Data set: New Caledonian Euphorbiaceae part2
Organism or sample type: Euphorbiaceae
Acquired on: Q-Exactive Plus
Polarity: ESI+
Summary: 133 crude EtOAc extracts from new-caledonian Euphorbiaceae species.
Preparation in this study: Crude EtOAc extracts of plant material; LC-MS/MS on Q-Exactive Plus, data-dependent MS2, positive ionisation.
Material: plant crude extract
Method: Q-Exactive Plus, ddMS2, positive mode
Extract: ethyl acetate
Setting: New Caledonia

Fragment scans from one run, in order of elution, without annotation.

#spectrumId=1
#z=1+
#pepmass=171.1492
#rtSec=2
72.0451; 701
83.0862; 126
89.0715; 999
171.1497; 845
//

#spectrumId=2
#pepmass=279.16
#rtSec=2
112.9590; 51
149.0235; 999
191.1121; 49
219.0568; 131
//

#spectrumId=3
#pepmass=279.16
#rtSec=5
57.0704; 74
149.0234; 999
206.2305; 39
//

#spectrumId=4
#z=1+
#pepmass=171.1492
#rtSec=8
72.0451; 792
83.0861; 115
89.0714; 999
138.9030; 64
171.1490; 903
//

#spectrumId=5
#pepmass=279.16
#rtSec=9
57.0705; 48
84.0594; 51
149.0234; 999
257.2986; 48
//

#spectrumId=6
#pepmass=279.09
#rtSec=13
57.0706; 57
70.8924; 42
70.9797; 43
71.0863; 59
149.0234; 999
201.0475; 49
279.0935; 360
//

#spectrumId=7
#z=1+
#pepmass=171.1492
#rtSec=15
72.0450; 770
83.0859; 215
89.0715; 999
171.1493; 737
//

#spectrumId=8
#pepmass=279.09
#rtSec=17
53.9281; 39
76.0984; 40
90.9102; 42
149.0235; 999
202.7977; 44
219.0570; 65
279.0937; 232
//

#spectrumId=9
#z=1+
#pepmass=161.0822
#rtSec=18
54.0344; 201
68.0501; 351
69.0455; 82
93.0452; 621
95.0608; 101
119.0606; 216
120.0558; 871
121.0634; 261
134.0713; 178
161.0821; 999
//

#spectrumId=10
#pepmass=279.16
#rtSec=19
71.0863; 52
149.0235; 999
212.8026; 49
//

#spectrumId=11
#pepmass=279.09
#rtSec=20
77.8866; 37
149.0233; 999
150.0272; 43
219.0573; 56
279.0926; 323
//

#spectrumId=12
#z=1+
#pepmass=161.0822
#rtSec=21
68.0501; 338
92.0501; 86
93.0452; 855
95.0607; 226
96.0450; 311
119.0603; 165
120.0558; 777
121.0633; 266
134.0713; 106
161.0827; 999
//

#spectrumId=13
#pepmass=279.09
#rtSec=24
75.0398; 55
137.0954; 51
149.0231; 999
150.0644; 54
//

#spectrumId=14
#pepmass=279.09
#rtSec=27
73.0234; 40
88.9365; 40
122.0564; 42
149.0235; 999
219.0567; 56
279.0931; 241
//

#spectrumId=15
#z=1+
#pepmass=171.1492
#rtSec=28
64.0956; 182
72.0450; 689
83.0862; 86
89.0714; 999
171.1492; 619
//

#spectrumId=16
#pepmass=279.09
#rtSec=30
59.9747; 41
149.0234; 999
199.9010; 47
219.0566; 66
279.0939; 331
//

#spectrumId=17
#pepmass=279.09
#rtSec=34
57.0706; 49
82.9331; 34
149.0234; 999
279.0919; 349
//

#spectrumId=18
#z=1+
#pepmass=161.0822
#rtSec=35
64.0812; 331
64.0850; 309
68.0500; 399
93.0452; 851
95.0610; 239
96.0450; 276
119.0606; 259
120.0559; 999
121.0639; 333
161.0824; 997
//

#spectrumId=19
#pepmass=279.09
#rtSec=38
66.8827; 36
90.0309; 34
120.9928; 34
134.9092; 35
149.0234; 999
180.8011; 32
188.1711; 37
219.0571; 75
279.0929; 268
//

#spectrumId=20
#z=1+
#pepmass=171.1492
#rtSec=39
72.0450; 959
83.0861; 131
89.0714; 999
98.8966; 66
171.1492; 820
//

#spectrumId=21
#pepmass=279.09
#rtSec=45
71.0860; 48
149.0234; 999
180.8243; 50
211.9082; 45
219.0587; 59
232.0888; 44
279.0925; 284
//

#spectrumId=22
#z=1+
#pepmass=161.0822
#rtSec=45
54.0344; 117
68.0502; 337
93.0453; 714
95.0608; 206
96.0448; 226
119.0608; 193
120.0559; 999
121.0639; 358
134.0715; 203
161.0825; 996
//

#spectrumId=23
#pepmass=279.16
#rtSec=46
54.0021; 41
58.3271; 44
64.0977; 620
68.8318; 46
88.4707; 44
111.6764; 44
126.2297; 47
149.0234; 999
179.7172; 46
236.6605; 42
//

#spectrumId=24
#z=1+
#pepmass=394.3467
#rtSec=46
65.9563; 148
110.1084; 134
197.0074; 135
376.2672; 138
394.3479; 999
//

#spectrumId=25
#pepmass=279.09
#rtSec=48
57.0705; 50
85.8774; 38
149.0233; 999
158.1702; 43
219.0569; 59
279.0937; 259
//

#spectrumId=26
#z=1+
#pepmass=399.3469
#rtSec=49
57.0705; 688
59.0611; 347
71.0862; 785
81.0702; 260
85.1016; 489
93.0703; 245
101.0601; 999
111.0443; 900
129.0548; 490
392.7802; 239
//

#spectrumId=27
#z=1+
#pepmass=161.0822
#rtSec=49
68.0501; 240
79.0296; 152
93.0452; 431
95.0608; 115
96.0449; 124
119.0607; 120
120.0559; 664
121.0639; 386
134.0714; 207
161.0823; 999
//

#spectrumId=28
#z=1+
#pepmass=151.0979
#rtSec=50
67.0296; 140
68.0500; 113
69.0453; 145
83.0608; 96
109.0764; 140
110.0715; 510
111.0793; 836
124.0870; 162
134.0711; 122
151.0975; 999
//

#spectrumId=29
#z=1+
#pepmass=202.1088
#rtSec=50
93.0451; 66
95.0605; 39
102.0916; 45
120.0556; 134
121.0636; 30
134.0713; 40
161.0820; 999
162.0864; 57
179.0925; 58
202.1080; 120
//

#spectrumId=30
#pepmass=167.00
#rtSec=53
61.0113; 303
78.0139; 172
79.0218; 492
116.9094; 156
134.9198; 759
139.0003; 177
141.0160; 167
142.9669; 540
152.9304; 191
157.0110; 999
//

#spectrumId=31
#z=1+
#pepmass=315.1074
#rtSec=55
61.0290; 86
69.0340; 185
79.0547; 307
81.0339; 85
85.0289; 824
97.0287; 200
107.0494; 642
109.0284; 99
127.0390; 143
135.0441; 999
//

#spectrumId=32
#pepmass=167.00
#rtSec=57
61.0113; 263
78.0140; 118
79.0217; 301
116.9093; 111
134.9198; 641
139.0002; 209
141.0160; 137
142.9669; 412
152.9302; 169
157.0109; 999
//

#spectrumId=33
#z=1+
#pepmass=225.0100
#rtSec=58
55.9351; 125
61.0114; 157
62.0192; 999
71.9299; 179
72.9377; 115
90.9481; 137
118.9253; 111
137.0117; 279
146.9960; 158
165.0067; 799
//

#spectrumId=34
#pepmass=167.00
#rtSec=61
61.0114; 272
79.0217; 254
116.9092; 94
134.9198; 540
139.0003; 194
141.0160; 163
142.9669; 432
143.9669; 108
152.9303; 152
157.0110; 999
//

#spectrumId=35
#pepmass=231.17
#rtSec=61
55.0550; 61
61.0113; 26
83.0496; 28
85.9802; 243
101.0600; 45
114.0916; 999
115.0948; 37
131.1180; 179
213.1597; 109
214.1439; 57
//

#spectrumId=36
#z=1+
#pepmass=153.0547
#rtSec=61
79.0547; 351
95.0495; 27
107.0494; 999
108.0527; 36
109.0110; 30
123.0084; 40
135.0440; 206
153.0545; 171
//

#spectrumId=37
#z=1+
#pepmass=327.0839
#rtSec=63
55.0271; 24
62.0190; 38
79.0219; 40
88.9936; 22
132.0547; 120
174.0288; 628
175.0361; 145
187.9729; 30
249.1773; 29
327.0835; 999
//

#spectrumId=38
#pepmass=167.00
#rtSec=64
61.0113; 263
79.0218; 284
116.9093; 101
134.9198; 562
139.0002; 173
141.0159; 167
142.9669; 393
143.9672; 110
152.9300; 143
157.0109; 999
//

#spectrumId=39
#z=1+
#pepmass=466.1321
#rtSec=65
63.9285; 99
145.0260; 325
185.0420; 47
317.0841; 999
318.0878; 90
335.0942; 112
344.0953; 147
411.1263; 76
439.1218; 42
466.1317; 372
//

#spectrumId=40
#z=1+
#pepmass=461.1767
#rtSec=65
57.0341; 171
73.0289; 158
85.0289; 384
97.0288; 302
115.0393; 265
123.0443; 150
127.0389; 118
132.0445; 999
133.0495; 268
145.0496; 152
//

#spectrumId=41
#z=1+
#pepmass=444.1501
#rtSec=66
85.0289; 280
97.0288; 300
115.0392; 274
148.0393; 135
150.0549; 836
174.0548; 480
188.0704; 220
216.0654; 438
264.0864; 999
282.0968; 173
//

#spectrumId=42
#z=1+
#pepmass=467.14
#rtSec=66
64.9914; 82
145.0260; 382
317.0840; 999
318.0878; 251
333.0797; 53
335.0945; 100
344.0949; 165
411.1262; 73
439.1212; 30
467.1349; 144
//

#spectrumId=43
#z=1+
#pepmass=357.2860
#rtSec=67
96.0812; 157
114.0916; 957
131.1180; 304
209.1647; 246
227.1753; 999
244.2018; 553
322.2486; 116
339.2753; 123
340.2592; 309
357.2858; 430
//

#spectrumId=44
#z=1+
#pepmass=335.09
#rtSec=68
123.0443; 140
145.0260; 405
150.0553; 47
172.0368; 147
185.0419; 356
186.0453; 40
252.0453; 44
260.0491; 42
288.0436; 43
335.0930; 999
//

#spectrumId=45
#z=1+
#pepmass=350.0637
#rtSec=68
98.9755; 485
116.9860; 248
201.0070; 237
205.0286; 154
219.0176; 999
223.0393; 471
237.0282; 673
247.0374; 516
283.0386; 129
301.0503; 285
//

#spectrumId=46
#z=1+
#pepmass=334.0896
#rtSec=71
162.9684; 44
172.0375; 80
185.0417; 79
258.1859; 40
334.0895; 999
//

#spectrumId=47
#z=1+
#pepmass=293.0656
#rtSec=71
85.0289; 419
159.0441; 843
187.0390; 792
193.0497; 489
215.0338; 668
219.0651; 999
221.0445; 799
247.0601; 889
263.0546; 453
275.0548; 442
//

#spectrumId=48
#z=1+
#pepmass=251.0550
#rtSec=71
147.0441; 105
173.0233; 78
175.0389; 202
177.0546; 359
190.0259; 67
191.0338; 247
205.0495; 999
206.0533; 70
219.0287; 338
233.0444; 671
//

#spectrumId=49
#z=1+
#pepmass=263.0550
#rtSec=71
147.0443; 213
175.0392; 347
189.0548; 144
195.0291; 999
207.0654; 132
217.0498; 250
227.0341; 119
230.0211; 186
235.0603; 168
245.0446; 404
//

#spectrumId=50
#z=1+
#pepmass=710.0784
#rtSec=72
221.0442; 182
266.9585; 113
281.9818; 155
307.9613; 124
321.9768; 931
322.9846; 999
333.9764; 366
334.9844; 491
400.0087; 195
418.0190; 596
//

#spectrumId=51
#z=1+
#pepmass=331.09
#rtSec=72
181.0497; 637
182.0530; 999
192.0374; 597
198.0477; 471
206.0529; 704
220.0686; 533
222.0483; 657
234.0479; 768
248.0633; 536
264.0584; 450
//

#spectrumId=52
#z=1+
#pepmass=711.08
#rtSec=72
209.0439; 99
221.0448; 111
264.9792; 85
321.9767; 382
322.9847; 999
323.9877; 117
333.9755; 149
334.9845; 545
335.9878; 87
418.0181; 185
//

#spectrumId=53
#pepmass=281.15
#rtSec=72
153.0999; 185
175.0392; 107
179.0335; 54
193.0496; 59
197.0446; 189
207.0651; 91
235.0600; 95
245.0448; 66
263.0552; 73
281.1472; 999
//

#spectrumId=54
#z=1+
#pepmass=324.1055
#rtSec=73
61.0113; 25
134.9559; 41
173.0140; 21
228.9281; 134
245.9312; 50
246.9385; 103
263.9414; 52
294.1803; 32
324.1054; 999
//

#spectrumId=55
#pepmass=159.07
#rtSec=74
55.9351; 821
57.0342; 245
90.9481; 193
106.9923; 389
107.9508; 165
125.0027; 402
128.9509; 999
135.9454; 497
146.9613; 290
153.9559; 170
//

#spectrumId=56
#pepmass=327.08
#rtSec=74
89.0604; 13
132.0547; 163
173.0207; 40
174.0287; 599
175.0366; 205
176.0443; 128
177.0518; 60
208.0363; 15
299.0906; 13
327.0837; 999
//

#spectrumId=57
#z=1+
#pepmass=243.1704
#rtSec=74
84.9601; 28
85.0653; 364
113.0599; 285
114.0915; 999
115.0948; 31
131.1179; 133
208.1332; 29
//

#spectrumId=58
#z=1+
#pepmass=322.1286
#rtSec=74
79.0547; 514
91.0546; 268
95.0496; 120
123.0442; 931
124.0476; 38
133.0285; 236
149.0234; 138
151.0389; 999
183.0804; 99
269.0810; 64
//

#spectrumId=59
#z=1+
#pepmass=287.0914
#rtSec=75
91.0546; 999
95.0496; 274
123.0442; 773
149.0232; 539
151.0388; 296
181.0643; 133
195.0806; 242
199.0755; 122
223.0758; 119
269.0811; 157
//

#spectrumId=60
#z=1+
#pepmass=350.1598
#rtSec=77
62.0190; 198
65.0564; 453
65.0600; 999
79.0216; 196
117.9283; 188
207.8470; 231
231.0298; 225
265.1602; 184
//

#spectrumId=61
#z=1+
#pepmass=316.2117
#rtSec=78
84.0811; 70
85.0651; 84
102.0916; 73
114.0916; 66
115.0393; 66
123.1167; 57
159.0650; 270
176.0915; 303
216.1228; 999
316.2114; 178
//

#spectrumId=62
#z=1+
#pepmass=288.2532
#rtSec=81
62.0607; 127
64.9658; 28
69.0704; 81
85.0653; 55
102.0916; 999
123.1169; 42
128.1071; 39
184.1692; 34
202.1799; 202
288.2528; 332
//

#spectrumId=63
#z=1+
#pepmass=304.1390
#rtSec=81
69.0705; 238
71.0860; 124
85.0289; 774
97.0287; 431
109.0286; 158
114.0915; 190
127.0391; 162
142.0862; 954
184.0967; 999
208.0968; 190
//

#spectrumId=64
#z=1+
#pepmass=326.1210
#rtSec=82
89.0601; 271
143.9599; 30
292.2041; 34
326.1208; 999
//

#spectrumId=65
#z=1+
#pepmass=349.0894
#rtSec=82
64.9221; 372
103.0484; 49
104.0631; 51
113.9323; 52
185.0420; 999
187.0367; 278
267.1844; 54
349.0891; 90
//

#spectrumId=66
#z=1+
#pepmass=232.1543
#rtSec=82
55.0549; 59
69.0704; 37
96.0811; 53
97.0649; 24
101.0602; 44
114.0915; 999
115.0753; 40
115.0949; 34
132.1019; 181
214.1436; 259
//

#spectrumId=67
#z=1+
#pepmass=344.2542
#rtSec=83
89.0601; 63
96.0811; 52
114.0915; 999
131.1178; 200
214.1436; 34
227.1752; 345
228.1592; 120
244.2019; 114
326.2433; 124
327.2266; 121
//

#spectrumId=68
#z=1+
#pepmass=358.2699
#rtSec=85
96.0812; 111
114.0915; 999
132.1017; 90
209.1650; 107
227.1751; 382
228.1592; 615
245.1856; 276
340.2596; 93
341.2419; 149
358.2698; 166
//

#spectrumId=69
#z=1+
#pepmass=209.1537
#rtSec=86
55.0549; 321
83.0497; 520
83.0861; 282
95.0496; 326
107.0858; 307
121.1013; 999
151.1117; 196
163.1479; 196
167.1429; 384
203.9383; 360
//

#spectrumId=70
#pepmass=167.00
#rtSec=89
61.0113; 230
79.0218; 209
107.0858; 90
134.9198; 375
139.0002; 184
141.0159; 162
142.9669; 358
143.9670; 88
152.9300; 125
157.0108; 999
//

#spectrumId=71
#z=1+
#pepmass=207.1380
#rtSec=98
95.0859; 999
107.0858; 200
119.0857; 284
121.1014; 183
123.0806; 805
147.1168; 183
149.0961; 444
161.1324; 268
189.1274; 269
207.1379; 321
//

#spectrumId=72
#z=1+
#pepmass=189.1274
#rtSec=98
119.0858; 206
145.1010; 124
147.0805; 111
147.1168; 227
156.0933; 255
159.1169; 86
161.1325; 142
171.1167; 513
174.1039; 163
189.1273; 999
//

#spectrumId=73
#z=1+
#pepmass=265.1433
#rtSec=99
95.0495; 454
119.0857; 778
135.0804; 743
147.0804; 480
159.0808; 469
159.1167; 476
161.0959; 501
175.0754; 999
175.1118; 509
187.1116; 457
//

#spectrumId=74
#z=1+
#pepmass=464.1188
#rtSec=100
122.0603; 147
123.0440; 91
124.0394; 32
150.0549; 999
151.0587; 50
153.0182; 604
154.0217; 32
171.0291; 29
192.0655; 435
193.0687; 28
//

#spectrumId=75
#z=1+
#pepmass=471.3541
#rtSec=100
114.0915; 999
209.1648; 376
227.1752; 493
228.1593; 768
245.1858; 480
322.2485; 277
341.2422; 418
358.2697; 509
453.3423; 339
471.3537; 493
//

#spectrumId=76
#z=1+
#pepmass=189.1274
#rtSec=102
64.0612; 185
119.0858; 138
144.9471; 190
145.1012; 221
147.1165; 234
156.0931; 359
159.1163; 151
171.1166; 871
174.1044; 98
189.1272; 999
//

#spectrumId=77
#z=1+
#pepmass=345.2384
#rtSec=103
63.9515; 39
63.9553; 80
96.0810; 65
114.0915; 999
132.1017; 140
227.1745; 63
228.1591; 525
229.1624; 34
245.1856; 141
327.2274; 204
//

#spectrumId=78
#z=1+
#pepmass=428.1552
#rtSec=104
85.0289; 62
89.0601; 169
103.0393; 138
122.0602; 93
123.0442; 96
124.0391; 54
150.0549; 807
192.0654; 999
193.0683; 55
234.0762; 99
//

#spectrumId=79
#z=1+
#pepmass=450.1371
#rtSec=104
161.1476; 48
301.0888; 241
334.0883; 178
393.2070; 103
450.1374; 999
//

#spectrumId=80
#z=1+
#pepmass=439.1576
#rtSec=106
153.9806; 13
204.0360; 13
307.1143; 119
412.7105; 15
439.1567; 999
//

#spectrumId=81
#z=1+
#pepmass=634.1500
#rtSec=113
85.0288; 56
185.0422; 98
324.0238; 393
325.0304; 247
326.0345; 52
331.0999; 999
332.1035; 199
413.0436; 49
487.0846; 96
634.1463; 97
//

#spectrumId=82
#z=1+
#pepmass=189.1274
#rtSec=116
119.0854; 158
133.1011; 135
144.9471; 159
145.1011; 155
147.1167; 246
156.0933; 251
161.1323; 117
171.1166; 579
174.1038; 220
189.1273; 999
//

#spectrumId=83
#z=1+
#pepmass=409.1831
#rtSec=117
103.8541; 23
329.0656; 60
364.0677; 24
392.1766; 26
395.9227; 25
409.1827; 999
//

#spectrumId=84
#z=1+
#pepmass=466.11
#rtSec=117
61.0291; 28
69.0340; 33
85.0288; 121
97.0288; 36
303.0496; 999
304.0529; 300
305.0548; 32
//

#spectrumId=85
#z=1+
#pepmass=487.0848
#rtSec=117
176.0343; 49
185.0418; 400
240.8404; 25
324.0237; 999
325.0305; 460
326.0357; 41
361.0394; 90
439.0490; 35
462.1956; 24
487.0831; 214
//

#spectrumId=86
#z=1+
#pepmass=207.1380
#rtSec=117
95.0859; 999
107.0858; 269
119.0857; 337
123.0806; 923
147.1168; 225
149.0961; 711
161.1323; 301
184.9693; 275
189.1274; 332
207.1378; 527
//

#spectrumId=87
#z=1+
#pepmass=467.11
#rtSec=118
61.0290; 23
69.0341; 40
85.0289; 139
86.0321; 33
97.0288; 41
127.0393; 25
151.0388; 30
303.0498; 500
304.0532; 999
305.0550; 256
//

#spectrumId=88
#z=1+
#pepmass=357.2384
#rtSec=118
85.0653; 187
96.0813; 96
113.0599; 126
114.0916; 999
115.0950; 55
132.1019; 115
190.1230; 61
208.1330; 162
228.1594; 202
245.1857; 74
//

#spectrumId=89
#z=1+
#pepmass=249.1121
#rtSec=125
129.0699; 216
131.0856; 373
157.0648; 177
159.0805; 753
161.0959; 225
187.0754; 515
189.0910; 314
204.0781; 371
231.1014; 231
249.1120; 999
//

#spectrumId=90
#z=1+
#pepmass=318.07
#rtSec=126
139.0391; 72
153.0182; 116
229.0491; 58
257.0439; 105
274.0470; 152
285.0392; 268
286.0428; 73
302.0420; 946
303.0454; 243
318.0688; 999
//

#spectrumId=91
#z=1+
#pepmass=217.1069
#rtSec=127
55.0549; 104
83.0496; 198
89.0601; 76
101.0600; 155
111.0443; 682
127.0755; 75
155.0702; 999
157.0108; 83
173.0807; 418
217.1069; 200
//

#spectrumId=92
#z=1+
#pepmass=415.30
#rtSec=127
96.0812; 36
114.0916; 999
115.0950; 108
132.1020; 42
209.1650; 35
227.1753; 60
228.1594; 244
229.1628; 63
245.1860; 80
341.2416; 52
//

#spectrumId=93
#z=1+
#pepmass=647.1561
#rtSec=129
65.0405; 47
65.0440; 93
118.1595; 25
185.0420; 102
290.8211; 23
331.0997; 999
332.1027; 25
338.0392; 474
339.0461; 186
501.1375; 107
//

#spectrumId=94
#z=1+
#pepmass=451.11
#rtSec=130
69.0341; 32
85.0289; 171
86.0322; 44
97.0289; 45
109.0288; 21
114.0916; 30
287.0548; 500
288.0583; 999
289.0604; 332
//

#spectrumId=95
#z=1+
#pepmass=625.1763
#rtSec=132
71.0497; 142
85.0288; 181
317.0651; 999
318.0680; 84
//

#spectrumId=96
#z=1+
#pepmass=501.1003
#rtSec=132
97.0282; 27
114.0916; 61
185.0422; 224
338.0393; 999
339.0456; 317
375.0568; 33
375.9884; 28
501.0995; 121
//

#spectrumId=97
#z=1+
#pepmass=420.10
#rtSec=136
61.0290; 23
62.0192; 37
73.0290; 182
114.0915; 28
287.0549; 999
288.0581; 274
//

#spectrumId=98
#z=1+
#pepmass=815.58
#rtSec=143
216.1590; 6
556.1843; 7
576.7910; 6
616.4550; 6
631.8880; 7
815.5806; 999
//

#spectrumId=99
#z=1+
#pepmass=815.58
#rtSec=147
57.0441; 8
70.0927; 7
70.9015; 7
140.1553; 7
242.2026; 8
448.7396; 8
634.3619; 9
772.2748; 8
815.5801; 999
//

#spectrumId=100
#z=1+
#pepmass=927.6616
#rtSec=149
927.6611; 999
//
